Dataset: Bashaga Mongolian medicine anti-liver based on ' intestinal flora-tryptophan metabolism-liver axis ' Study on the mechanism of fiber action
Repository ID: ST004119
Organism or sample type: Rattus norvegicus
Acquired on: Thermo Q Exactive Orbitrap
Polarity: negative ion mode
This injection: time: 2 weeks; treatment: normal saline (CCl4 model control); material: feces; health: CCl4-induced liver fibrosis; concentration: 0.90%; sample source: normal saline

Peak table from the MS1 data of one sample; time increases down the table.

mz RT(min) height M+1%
545.1728 2.43 2.0e5 -
608.1682 2.43 1.9e5 -
591.1781 2.43 1.9e5 -
563.1831 2.43 1.4e5 -
116.9199 2.43 1.4e5 -
187.0717 2.43 1.3e5 -
677.2134 2.43 1.3e5 -
723.2197 2.43 1.3e5 -
473.1515 2.43 1.3e5 -
229.1191 2.43 1.2e5 -
711.2196 2.43 1.2e5 -
364.1365 2.43 1.2e5 -
129.0182 2.43 1.2e5 -
255.0182 2.43 1.2e5 -
503.1621 2.43 1.1e5 -
635.2041 2.43 1.1e5 -
681.2092 2.43 1.0e5 -
797.2560 2.43 1.0e5 -
519.1571 2.43 9.4e4 -
536.1471 2.43 8.8e4 -
728.2098 2.43 7.8e4 -
150.0550 2.43 7.4e4 -
224.1037 2.43 7.0e4 -
337.0709 2.43 6.1e4 -
305.0183 2.43 6.1e4 -
737.2352 2.43 5.7e4 -
288.1204 2.43 5.3e4 -
113.9250 2.43 5.3e4 -
843.2608 2.43 5.1e4 -
314.1362 2.43 4.8e4 -
117.9179 2.43 4.8e4 -
128.0091 2.43 4.7e4 -
137.8908 2.43 4.5e4 -
134.8957 2.43 2.7e4 -
186.0401 2.47 3.9e5 -
144.9224 2.47 2.9e5 -
171.9098 2.47 2.8e5 -
240.9683 2.47 2.7e5 -
291.0183 2.47 2.5e5 -
301.1043 2.47 2.3e5 -
399.1147 2.47 2.2e5 -
665.2147 2.47 2.0e5 -
244.0826 2.47 1.9e5 -
100.9324 2.47 1.9e5 -
390.0138 2.47 1.9e5 -
347.1099 2.47 1.8e5 -
320.0447 2.47 1.6e5 -
350.1100 2.47 1.5e5 -
358.1623 2.47 1.5e5 -
232.0825 2.47 1.5e5 -
132.9224 2.47 1.5e5 -
236.0234 2.47 1.5e5 -
603.1784 2.47 1.4e5 -
405.1154 2.47 1.2e5 -
295.1036 2.47 1.2e5 -
299.1363 2.47 1.2e5 -
809.2562 2.47 1.1e5 -
168.0658 2.47 1.1e5 -
735.2202 2.47 1.1e5 -
237.0073 2.47 1.1e5 -
341.1091 2.47 1.0e5 -
179.0012 2.47 9.7e4 -
249.0074 2.47 9.7e4 -
201.0512 2.47 8.1e4 -
276.0726 2.47 7.6e4 -
827.2669 2.47 7.6e4 -
387.0608 2.47 7.6e4 -
229.0828 2.47 7.1e4 -
413.1307 2.47 7.0e4 -
328.1517 2.47 6.9e4 -
294.0847 2.47 6.6e4 -
339.0936 2.47 6.0e4 -
190.0714 2.47 5.9e4 -
360.1417 2.47 5.7e4 -
557.0451 2.47 5.5e4 -
286.1047 2.47 5.4e4 -
258.1099 2.47 5.4e4 -
160.0242 2.47 4.5e4 -
386.1206 2.47 4.4e4 -
318.0835 2.47 4.1e4 -
311.0990 2.47 3.6e4 -
172.0607 2.50 3.6e5 -
495.1848 2.50 2.1e5 -
419.1315 2.50 2.0e5 -
360.0717 2.50 2.0e5 -
222.0440 2.50 1.1e5 -
207.0327 2.50 7.9e4 -
300.1204 2.50 7.8e4 -
365.0658 2.50 7.7e4 -
308.0914 2.50 6.7e4 -
371.1936 2.50 6.1e4 -
312.0951 2.50 6.0e4 -
221.0663 2.50 5.4e4 -
248.0778 2.50 4.3e4 -
361.1257 2.50 4.3e4 -
325.1151 2.50 3.8e4 -
222.9915 2.54 3.6e5 -
307.0969 2.54 2.9e5 -
337.0444 2.54 2.8e5 -
154.0500 2.54 2.2e5 -
